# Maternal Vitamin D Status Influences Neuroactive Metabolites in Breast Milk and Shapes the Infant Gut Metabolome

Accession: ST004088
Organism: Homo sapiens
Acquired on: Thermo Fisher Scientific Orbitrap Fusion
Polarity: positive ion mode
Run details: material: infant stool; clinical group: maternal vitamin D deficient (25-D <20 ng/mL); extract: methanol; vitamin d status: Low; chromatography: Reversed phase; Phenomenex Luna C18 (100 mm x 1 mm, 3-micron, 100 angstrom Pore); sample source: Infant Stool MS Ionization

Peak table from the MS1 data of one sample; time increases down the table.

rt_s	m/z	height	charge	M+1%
2037	156.9907	3.7e4	-	-
2037	184.0016	2.5e4	-	-
2038	184.9856	3.1e4	-	-
2038	111.5220	1.8e4	-	-
2039	139.9879	1.2e5	-	-
2039	136.0216	1.1e5	-	-
2039	141.9833	5.9e4	-	-
2039	115.9641	2.5e4	-	-
2039	209.0130	1.7e4	-	-
2040	136.0218	7.7e4	-	-
2041	531.4083	2.2e4	-	-
2042	112.0180	7.5e4	-	-
2042	186.9811	1.8e4	-	-
2045	537.5354	2.1e4	-	-
2045	100.5100	4.0e4	-	-
2047	167.9864	2.0e4	-	-
2047	603.4826	5.0e4	-	-
2047	639.5560	1.7e4	-	-
2050	144.9822	8.3e4	-	-
2050	391.2842	5.8e4	-	-
2050	603.4826	5.1e4	-	-
2050	259.1904	4.1e4	-	-
2050	365.1055	1.5e4	-	-
2050	531.4078	1.5e4	-	-
2051	112.0180	7.6e4	-	-
2052	394.3009	8.3e4	-	-
2052	207.0176	6.0e4	-	-
2052	643.5871	5.5e4	1	52
2052	165.9910	5.5e4	-	-
2052	156.9907	4.2e4	1	5
2052	603.4924	4.0e4	-	-
2052	547.4393	3.3e4	-	-
2052	115.9641	3.3e4	-	-
2052	184.0016	3.1e4	-	-
2052	604.4859	2.7e4	1	23
2052	209.0130	2.5e4	-	-
2052	167.9865	2.3e4	-	-
2052	409.2715	2.3e4	-	-
2052	641.4783	2.2e4	1	48
2052	379.7398	1.7e4	-	-
2052	117.9595	1.5e4	-	-
2053	136.0216	1.2e5	-	-
2053	124.0870	8.9e4	-	-
2053	188.9577	7.1e4	-	-
2053	190.9574	7.0e4	-	-
2053	147.9311	6.6e4	-	-
2053	149.9308	6.3e4	1	4
2053	146.9804	4.1e4	-	-
2053	537.5350	2.2e4	1	47
2053	411.7974	1.7e4	2	66
2053	100.5100	4.1e4	-	-
2054	203.0811	8.0e4	-	-
2055	139.9879	1.1e5	-	-
2056	124.0870	8.0e4	-	-
2056	100.5101	5.2e4	-	-
2056	111.5220	2.3e4	-	-
2056	113.0168	1.6e4	-	-
2057	112.0181	7.8e4	-	-
2057	144.9822	6.6e4	-	-
2059	144.9822	7.3e4	-	-
2059	207.0176	6.5e4	-	-
2059	165.9910	5.9e4	-	-
2059	603.4827	4.5e4	1	51
2059	115.9641	2.6e4	-	-
2059	167.9865	2.1e4	-	-
2063	139.9881	9.9e4	-	-
2063	112.0181	1.1e5	-	-
2063	100.5100	6.4e4	-	-
2064	136.0216	1.1e5	-	-
2064	144.9822	9.0e4	-	-
2065	141.9833	7.7e4	-	-
2065	409.2715	2.3e4	-	-
2065	639.5558	1.9e4	1	36
2065	531.4078	1.5e4	-	-
2066	604.4860	2.3e4	-	-
2066	641.4782	2.2e4	1	65
2069	136.0216	1.1e5	-	-
2069	124.0870	8.6e4	-	-
2069	255.1479	1.7e4	-	-
2069	132.1020	1.5e4	-	-
2069	239.1490	1.5e4	-	-
2069	537.5352	2.1e4	-	-
2071	111.0204	1.1e5	-	-
2071	537.5352	1.7e4	-	-
2074	603.4826	4.5e4	-	-
2075	147.9311	4.4e4	-	-
2075	156.9907	3.8e4	-	-
2079	339.3451	3.4e4	-	-
2079	100.5101	6.9e4	-	-
2080	113.0168	1.7e4	-	-
2080	141.9833	1.0e5	-	-
2081	338.3418	1.2e5	1	22
2081	124.0870	1.1e5	-	-
2081	115.9641	4.1e4	-	-
2081	537.5353	2.0e4	-	-
2081	641.4778	1.8e4	-	-
2081	412.2987	1.5e4	-	-
2081	207.1241	1.4e4	-	-
2083	124.0869	1.1e5	-	-
2083	136.0216	1.3e5	-	-
2084	643.5868	6.6e4	1	42
2084	146.9803	5.4e4	1	7
2084	411.7972	3.1e4	2	60
2084	409.2714	2.9e4	-	-
2084	329.2704	2.0e4	-	-
2084	391.7854	2.0e4	-	-
2085	100.5100	6.0e4	-	-
2087	124.0870	1.1e5	-	-
2088	531.4075	1.6e4	1	43
2090	156.9907	9.0e4	-	-
2090	547.4388	4.3e4	1	34
2090	604.4851	2.3e4	-	-
2091	112.5196	1.9e4	-	-
2091	129.0546	1.7e4	-	-
2092	116.9719	3.8e4	-	-
2092	123.0404	5.3e4	-	-
2092	100.0139	3.2e4	-	-
2093	111.5219	1.2e5	-	-
2093	153.9934	7.0e4	-	-
2093	113.0167	7.0e4	-	-
2094	129.0546	2.6e4	-	-
2094	151.0353	2.4e4	1	19
2094	124.0870	1.0e5	-	-
2094	380.7372	3.4e4	2	40
2094	307.1898	1.8e4	-	-
2095	143.9968	6.3e4	-	-
2095	301.6644	1.7e4	2	26
2096	144.9821	1.1e5	-	-
2096	139.9910	1.9e4	-	-
2096	100.0139	5.5e4	-	-
2096	169.9840	2.8e4	-	-
2096	370.2518	2.8e4	2	50
2096	338.1637	2.2e4	-	-
2096	139.9904	1.5e4	-	-
2096	130.9774	1.4e4	-	-
2097	255.1478	8.1e4	2	30
2097	349.7386	7.1e4	2	44
2097	380.2360	6.9e4	-	-
2097	357.7504	4.2e4	2	30
2097	356.1365	4.2e4	-	-
2097	142.9836	3.9e4	-	-
2097	208.0209	3.7e4	-	-
2097	312.2000	3.3e4	-	-
2097	270.9195	3.1e4	-	-
2097	273.9168	2.3e4	-	-
2097	313.7098	2.2e4	2	48
2097	357.2262	2.1e4	-	-
2097	161.0647	1.9e4	-	-
2097	377.7394	1.8e4	-	-
2097	185.9833	1.6e4	-	-
2097	255.9441	1.6e4	-	-
2097	282.7003	1.5e4	-	-
2097	246.1614	1.2e5	2	31
2097	140.9617	9.6e4	-	-
2097	185.9970	7.7e4	1	7
2097	147.9311	5.5e4	-	-
2097	101.5088	5.0e4	-	-
2097	256.1455	3.8e4	-	-
2097	188.9786	3.5e4	-	-
2097	142.9866	3.2e4	-	-
2097	124.9644	2.9e4	-	-
2097	225.6481	2.8e4	-	-
2097	202.9961	2.8e4	-	-
2097	116.0019	1.8e4	-	-
2097	377.7615	1.7e4	-	-
2098	143.9968	8.2e4	-	-
2098	138.9801	4.0e4	-	-
2098	102.5356	3.3e4	-	-
2098	158.9723	2.3e4	-	-
2098	253.6491	2.2e4	2	44
2098	168.9804	2.0e4	-	-
2098	113.0168	1.2e5	-	-
2098	143.9809	1.0e5	-	-
2098	109.5217	9.7e4	-	-
2098	112.5197	7.6e4	-	-
2098	140.9957	7.4e4	-	-
2098	143.9589	5.7e4	-	-
2098	100.0139	5.5e4	-	-
2098	161.9696	4.5e4	-	-
2098	112.5181	3.2e4	-	-
2098	142.9911	2.9e4	-	-
2098	385.2496	2.6e4	-	-
2098	145.9544	2.1e4	-	-
2098	154.0050	1.5e4	-	-
2098	313.1977	1.4e4	2	50
2099	357.2487	1.0e5	-	-
2099	114.0166	3.5e4	-	-
2099	118.9674	3.4e4	-	-
2099	157.9885	3.3e4	-	-
2099	145.9805	2.8e4	-	-
2099	160.9837	2.6e4	-	-
2099	226.1550	2.3e4	2	33
2099	100.9568	2.2e4	-	-
2099	163.9651	1.7e4	-	-
2099	358.1320	1.6e4	-	-
2099	467.7916	1.6e4	2	50
2099	140.9755	1.5e4	-	-
2100	389.7848	2.0e4	-	-
2100	135.9702	1.9e4	-	-
2100	116.9719	1.0e5	-	-
2100	386.7482	1.0e5	2	45
2100	129.0547	6.5e4	-	-
2100	100.0139	5.9e4	-	-
2100	526.0101	5.6e4	1	14
2100	411.7967	5.1e4	2	51
2100	133.9747	4.4e4	-	-
2100	387.7460	4.3e4	-	-
2100	111.5189	3.7e4	-	-
2100	382.2971	3.1e4	2	57
2100	391.7848	3.0e4	-	-
2100	101.0116	2.5e4	-	-
2100	361.7839	2.3e4	-	-
2100	171.9594	2.0e4	-	-
2100	266.9380	1.6e4	-	-
2100	101.0101	1.5e4	-	-
2101	484.9835	4.1e4	1	12
2101	392.2811	2.4e4	-	-
2101	476.7781	2.3e4	2	52
2101	125.9723	2.2e4	-	-
2101	119.9571	2.1e4	-	-
2101	354.9319	2.1e4	-	-
2101	326.2155	2.0e4	-	-
2101	412.7945	1.8e4	2	67
2101	175.4802	3.8e4	-	-
2101	331.9158	1.7e4	-	-
2102	184.4855	2.8e4	-	-
2102	388.2474	2.0e4	-	-
2102	182.9618	3.3e4	-	-
2102	329.2700	1.7e4	-	-
2102	392.7828	1.7e4	-	-
2103	284.9107	8.4e4	-	-
2103	129.0547	8.3e4	-	-
2103	286.9061	3.3e4	-	-
2104	178.9907	5.5e4	-	-
2104	371.3002	3.9e4	1	19
2104	125.9642	3.4e4	-	-
2104	150.9958	1.9e4	-	-
2104	166.9831	1.5e4	-	-
2105	129.0547	9.4e4	-	-
2105	100.0140	5.4e4	-	-
2105	224.9885	2.4e4	-	-
2105	101.0117	2.3e4	-	-
2105	371.2962	2.1e4	-	-
2105	200.9723	1.2e5	-	-
2105	195.9935	1.0e5	-	-
2105	174.9567	5.2e4	-	-
2105	154.9669	3.1e4	-	-
2105	142.9668	2.3e4	-	-
2106	165.9829	1.2e5	1	6
2106	119.0137	4.7e4	-	-
2106	103.9556	1.6e4	-	-
2106	110.0085	3.8e4	-	-
2106	123.9644	2.5e4	-	-
2107	217.1046	3.0e4	-	-
2107	130.5217	2.4e4	-	-
2107	201.9726	1.4e4	-	-
2108	129.0546	1.1e5	-	-
2108	126.9721	6.7e4	-	-
2108	643.5862	3.8e4	1	53
2108	465.1711	3.0e4	-	-
2108	499.9590	2.3e4	-	-
2109	167.9986	5.4e4	-	-
2109	371.3300	6.8e4	-	-
2109	150.0142	2.1e4	-	-
2109	149.9880	1.8e4	-	-
2110	124.0870	1.1e5	1	8
2110	121.9662	5.2e4	-	-
2110	140.9513	3.5e4	-	-
2111	129.0547	1.3e5	-	-
2111	516.2983	4.6e4	-	-
2111	216.0866	1.6e4	-	-
2114	502.9563	6.0e4	-	-
2115	173.0302	1.6e4	-	-
2115	504.9517	2.5e4	-	-
2115	207.1240	1.4e4	-	-
2115	165.9829	8.7e4	-	-
2115	112.5197	2.6e4	-	-
2115	385.7472	1.6e4	-	-
2117	390.2835	1.5e4	-	-
2117	129.0547	1.3e5	-	-
2117	371.3284	9.1e4	-	-
2118	110.5217	1.6e4	-	-
2119	306.8918	1.9e4	-	-
2119	199.9879	1.2e5	-	-
2119	385.2439	1.5e4	-	-
2120	188.9576	4.4e4	-	-
2121	112.5196	2.1e4	-	-
2121	372.3034	1.6e4	-	-
2121	165.9829	8.1e4	1	6
2121	371.2966	3.1e4	-	-
2122	110.5217	1.8e4	-	-
2123	517.0001	1.6e4	-	-
2124	371.3631	1.8e4	-	-
2124	132.0037	1.5e4	-	-
2125	463.1706	1.6e4	-	-
2126	371.3288	8.5e4	-	-
2126	100.0139	1.9e4	-	-
2127	501.9589	1.7e4	-	-
2128	303.0583	1.8e4	-	-
2128	371.3291	8.0e4	1	14
2128	541.9824	6.6e4	1	17
2128	517.9586	4.8e4	-	-
2128	500.9559	1.2e5	-	-
2128	282.9103	3.1e4	-	-
2128	170.4694	1.5e4	-	-
2129	241.8838	2.0e4	-	-
2129	110.5218	2.6e4	-	-
2129	372.3028	1.5e4	-	-
2131	545.9535	6.2e4	-	-
2131	110.5218	2.7e4	-	-
2131	371.3436	1.7e4	-	-
2132	329.4549	1.7e4	-	-
2132	372.3037	1.6e4	-	-
2134	371.2276	1.4e4	-	-
2134	149.9561	1.2e5	-	-
2135	371.3289	8.7e4	-	-
2136	130.0080	4.8e4	-	-
2136	371.3469	1.5e4	-	-
2137	371.2921	2.2e4	-	-
2137	110.5218	2.8e4	-	-
2137	371.2887	1.5e4	-	-
2139	371.2605	1.4e4	-	-
2139	148.0185	2.6e4	-	-
2139	186.9510	1.7e4	-	-
2139	158.9572	1.7e4	-	-
2139	148.9584	1.6e4	-	-
2140	254.1476	3.9e4	-	-
2140	109.0225	1.8e4	-	-
2140	186.9601	1.7e4	-	-
2141	371.2652	1.9e4	-	-
2141	371.3664	1.8e4	-	-
2142	371.3290	8.7e4	-	-
2142	155.9936	6.0e4	-	-
2142	186.9611	2.4e4	-	-
2142	158.9652	2.1e4	-	-
2143	152.9950	8.0e4	-	-
2143	138.9953	7.6e4	-	-
2143	110.5218	2.6e4	-	-
2144	371.2979	6.0e4	-	-
2144	158.9574	1.7e4	-	-
2145	100.0140	1.9e4	-	-
2145	147.9705	4.2e4	-	-
2146	354.1361	5.3e4	-	-
2146	371.2916	2.2e4	-	-
2146	129.9542	1.5e4	-	-
2147	114.9642	3.1e4	-	-
2147	127.9668	3.5e4	-	-
2147	186.9511	1.9e4	-	-
2148	155.9745	2.8e4	-	-
2148	111.9685	8.8e4	-	-
2148	122.9641	2.9e4	-	-
2149	242.0110	2.4e4	-	-
2149	371.2635	2.0e4	-	-
2150	167.9820	5.5e4	-	-
2150	258.8864	2.8e4	-	-
2150	287.8888	2.0e4	-	-
2151	494.8110	3.6e4	-	-
2151	371.2926	2.1e4	-	-
2151	197.9926	1.7e4	-	-
2151	371.3457	1.5e4	-	-
2152	299.9125	1.6e4	-	-
2152	158.9573	1.8e4	-	-
2153	160.9656	2.0e4	-	-
2153	153.0110	3.5e4	-	-
2154	276.8966	3.0e4	-	-
2154	159.9647	8.5e4	-	-
2154	371.2984	5.7e4	-	-
2154	188.9604	2.9e4	-	-
2155	130.4920	2.2e4	-	-
2155	227.9828	1.2e5	-	-
2155	148.9770	7.9e4	-	-
2155	183.9885	2.8e4	-	-
2155	143.0396	2.6e4	-	-
2155	170.9778	2.3e4	-	-
2156	304.8914	7.0e4	-	-
2156	488.2425	2.9e4	1	28
2156	244.9980	1.5e4	-	-
2156	371.3289	9.1e4	-	-
2156	170.9807	4.1e4	-	-
2157	110.5218	2.3e4	-	-
2158	372.3326	1.5e4	-	-
2159	371.3632	1.6e4	-	-
2159	372.3018	1.8e4	-	-
2160	187.9596	1.3e5	-	-
2160	187.9567	6.7e4	-	-
2160	275.8887	2.7e4	-	-
2160	217.9566	2.0e4	-	-
2160	204.9668	1.3e5	-	-
2160	371.2928	2.9e4	-	-
2161	158.9646	2.3e4	-	-
2161	135.9922	2.3e4	-	-
2162	117.9347	1.7e4	-	-
2162	371.3288	9.0e4	1	16
2162	158.9650	1.9e4	-	-
2163	174.9766	1.9e4	-	-
2163	371.3364	2.1e4	-	-
2164	371.3285	1.0e5	-	-
2164	303.8836	8.8e4	-	-
2164	141.9833	7.6e4	-	-
2164	171.9930	9.3e4	-	-
